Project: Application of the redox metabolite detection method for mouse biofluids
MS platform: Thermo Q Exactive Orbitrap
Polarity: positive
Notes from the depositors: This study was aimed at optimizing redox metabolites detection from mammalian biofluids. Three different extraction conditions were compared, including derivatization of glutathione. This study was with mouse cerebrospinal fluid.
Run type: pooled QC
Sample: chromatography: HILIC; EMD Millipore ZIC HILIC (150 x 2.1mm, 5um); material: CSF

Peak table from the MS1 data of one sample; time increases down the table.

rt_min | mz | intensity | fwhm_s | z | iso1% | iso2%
1.50 | 187.133 | 1.8e4 | 6 | - | - | -
1.50 | 166.134 | 1.7e4 | 8 | - | - | -
1.52 | 118.086 | 2.9e4 | 29 | - | - | -
1.52 | 378.357 | 2.6e4 | 63 | - | - | -
1.52 | 220.199 | 2.5e4 | 14 | - | - | -
1.52 | 710.627 | 2.4e4 | 59 | - | - | -
1.52 | 285.200 | 2.0e4 | 27 | - | - | -
1.52 | 769.708 | 2.0e4 | 12 | - | - | -
1.52 | 115.123 | 1.8e4 | 9 | - | - | -
1.55 | 229.199 | 2.3e4 | 20 | - | - | -
1.55 | 179.128 | 1.7e4 | 14 | - | - | -
1.57 | 322.258 | 2.5e4 | 17 | - | - | -
1.57 | 126.055 | 2.3e4 | 9 | - | - | -
1.57 | 155.047 | 2.1e4 | 59 | - | - | -
1.57 | 738.659 | 2.0e4 | 21 | - | - | -
1.57 | 411.178 | 2.0e4 | 8 | - | - | -
1.57 | 185.092 | 1.5e4 | 12 | - | - | -
1.60 | 273.253 | 2.4e4 | 23 | - | - | -
1.60 | 490.401 | 2.3e4 | 14 | - | - | -
1.60 | 221.074 | 2.2e4 | 27 | - | - | -
1.62 | 334.338 | 2.9e4 | 65 | - | - | -
1.62 | 685.615 | 2.7e4 | 89 | - | - | -
1.62 | 196.105 | 2.3e4 | 17 | - | - | -
1.62 | 293.174 | 2.0e4 | 14 | - | - | -
1.62 | 550.217 | 2.0e4 | 18 | - | - | -
1.62 | 196.126 | 1.9e4 | 9 | - | - | -
1.62 | 337.143 | 1.9e4 | 44 | - | - | -
1.62 | 268.190 | 1.9e4 | 23 | - | - | -
1.62 | 384.252 | 1.8e4 | 9 | - | - | -
1.62 | 227.200 | 1.8e4 | 20 | - | - | -
1.62 | 129.091 | 1.7e4 | 14 | - | - | -
1.62 | 329.159 | 1.7e4 | 21 | - | - | -
1.62 | 87.044 | 1.7e4 | 6 | - | - | -
1.75 | 835.755 | 3.0e4 | 124 | - | - | -
1.75 | 436.304 | 2.3e4 | 9 | - | - | -
1.75 | 137.096 | 1.9e4 | 6 | - | - | -
1.75 | 370.431 | 1.9e4 | 17 | - | - | -
1.78 | 621.439 | 2.4e4 | 17 | - | - | -
1.78 | 344.892 | 2.3e4 | 11 | - | - | -
1.78 | 118.065 | 2.1e4 | 30 | - | - | -
